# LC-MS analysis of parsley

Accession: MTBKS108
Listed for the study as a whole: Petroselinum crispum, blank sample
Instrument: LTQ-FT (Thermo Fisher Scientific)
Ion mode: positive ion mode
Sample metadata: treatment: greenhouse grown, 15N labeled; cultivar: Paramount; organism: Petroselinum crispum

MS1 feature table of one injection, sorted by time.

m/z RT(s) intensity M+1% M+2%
371.221 5751 7.2e5 21 2
738.430 5872 5.9e5 42 6
694.404 5894 1.0e6 37 5
671.308 5914 2.5e5 28 12
650.378 5918 9.5e5 35 6
606.352 5937 1.4e6 34 6
617.421 5947 1.3e5 35 8
599.410 5951 1.9e5 39 -
562.325 5957 2.6e6 29 8
583.256 5957 2.5e5 14 10
545.300 5957 1.8e5 13 8
567.282 5957 1.5e5 13 8
700.464 5959 2.9e5 - -
938.565 5959 1.5e5 56 19
518.299 5977 3.0e6 21 7
523.255 5977 3.3e5 11 6
501.274 5977 2.2e5 14 9
532.316 5977 1.8e5 11 8
539.230 5979 3.1e5 12 12
474.273 5997 1.8e6 12 7
479.229 5997 2.3e5 13 9
457.247 5997 2.1e5 14 8
495.203 5997 2.0e5 12 10
488.290 5999 1.5e5 15 8
794.506 6007 4.8e5 40 7
323.171 6009 1.3e5 6 5
430.247 6011 1.1e6 13 8
435.203 6011 1.4e5 14 8
783.568 6017 2.9e5 43 9
938.565 6023 1.3e5 50 -
618.429 6028 1.7e5 25 7
972.580 6032 2.0e5 52 19
726.478 6036 1.6e6 39 7
615.405 6040 3.1e5 35 6
794.506 6040 2.4e5 39 9
928.552 6044 7.4e5 50 13
738.481 6053 2.5e5 34 10
884.524 6056 2.2e6 53 13
905.456 6056 2.1e5 47 17
618.429 6062 6.2e5 33 6
840.498 6070 4.8e6 49 18
861.430 6070 5.0e5 43 17
452.244 6072 2.4e5 21 -
796.472 6083 9.3e6 46 16
817.403 6083 8.7e5 43 13
779.449 6083 2.8e5 37 7
801.430 6083 1.9e5 41 12
618.429 6088 3.2e5 37 6
794.508 6088 1.7e5 46 9
780.528 6093 3.0e5 40 10
735.422 6095 3.7e5 28 6
645.372 6095 1.4e5 21 -
752.473 6095 1.3e5 47 13
752.446 6097 1.3e7 49 17
773.376 6097 1.9e6 45 13
757.404 6097 4.7e5 32 5
766.465 6097 1.5e5 36 10
643.589 6102 1.8e5 36 6
666.606 6104 1.5e5 37 9
792.481 6108 1.3e5 39 13
708.420 6110 2.1e7 46 15
729.350 6110 2.4e6 41 11
691.396 6110 5.2e5 29 6
722.438 6110 3.4e5 37 7
601.346 6110 3.2e5 21 5
736.454 6110 1.8e5 33 9
713.377 6112 1.0e6 33 5
708.374 6112 1.8e5 46 33
664.394 6125 2.7e7 45 18
685.324 6125 3.3e6 39 15
669.351 6125 1.7e6 37 6
678.412 6125 7.2e5 31 5
557.319 6125 6.0e5 13 4
647.370 6125 4.7e5 22 7
692.428 6125 3.2e5 22 7
734.440 6125 2.6e5 33 5
748.455 6125 2.3e5 31 5
664.408 6126 1.5e5 - -
778.514 6133 1.5e5 49 -
620.351 6137 7.6e5 39 9
620.367 6139 3.3e7 41 14
641.298 6139 3.9e6 37 12
625.324 6139 2.4e6 35 6
634.385 6139 1.2e6 24 5
513.292 6139 9.4e5 12 5
623.370 6139 8.1e5 11 1
690.413 6139 7.1e5 33 6
704.428 6139 6.6e5 26 5
648.402 6139 6.2e5 20 6
603.344 6139 3.6e5 16 7
687.413 6139 1.3e5 23 -
641.279 6141 1.4e5 30 13
708.423 6150 1.3e5 - -
576.341 6155 2.8e7 40 13
597.272 6155 3.8e6 34 14
581.298 6155 3.7e6 33 6
590.358 6155 2.0e6 30 6
660.401 6155 1.2e6 30 6
646.386 6155 1.1e6 35 6
469.266 6155 1.1e6 12 5
604.375 6155 1.1e6 21 5
643.387 6155 1.3e5 26 -
629.371 6155 1.3e5 20 -
576.328 6157 6.4e5 30 -
728.497 6163 1.3e5 35 7
664.396 6165 2.6e5 25 7
532.304 6169 4.9e5 24 -
532.315 6171 1.9e7 35 7
616.373 6171 1.8e6 32 6
425.239 6171 6.0e5 14 4
553.245 6172 3.0e6 25 12
546.331 6172 2.2e6 20 7
602.358 6172 1.4e6 28 6
532.328 6172 2.0e5 7 5
532.290 6172 1.4e5 44 25
537.271 6174 3.3e6 27 8
560.347 6174 1.3e6 18 6
620.369 6179 4.8e5 18 6
491.316 6181 9.5e5 29 4
513.298 6181 3.5e5 28 3
522.359 6181 1.6e5 30 -
529.273 6181 1.4e5 33 5
898.544 6183 1.6e5 51 18
555.312 6186 2.2e5 32 5
488.289 6190 1.2e7 31 9
509.219 6190 1.9e6 14 11
493.244 6190 1.9e6 12 6
502.305 6190 1.7e6 14 6
572.347 6190 1.4e6 28 7
558.332 6190 1.1e6 18 6
516.321 6190 1.0e6 12 6
381.213 6190 4.0e5 10 4
489.285 6190 1.9e5 - -
488.300 6191 1.3e5 5 52
576.342 6196 4.8e5 15 8
854.517 6196 2.2e5 45 10
489.293 6198 4.2e5 - -
617.420 6206 1.6e6 38 6
639.403 6206 2.0e5 42 9
601.417 6207 2.3e5 - -
810.490 6211 2.2e5 36 8
444.263 6213 2.2e6 12 6
465.193 6213 3.0e5 11 9
528.321 6213 2.2e5 16 8
449.219 6213 2.2e5 13 9
514.306 6213 1.7e5 16 7
445.263 6213 1.6e5 8 7
458.279 6213 1.4e5 17 11
472.295 6213 1.4e5 16 9
610.185 6224 4.5e5 34 23
766.464 6226 1.5e5 34 8
599.409 6235 1.3e7 48 7
615.405 6235 5.8e5 35 -
583.416 6235 3.2e5 35 6
435.290 6235 1.6e5 28 4
926.585 6259 5.8e5 45 12
505.331 6265 2.7e6 31 3
527.313 6265 8.1e5 31 5
1031.640 6265 6.3e5 67 19
536.374 6265 6.0e5 31 4
1026.685 6265 4.2e5 56 23
543.288 6265 3.9e5 33 8
550.390 6265 3.3e5 33 6
583.415 6279 2.0e5 27 13
381.079 6309 5.0e5 10 6
738.152 6311 2.2e5 24 9
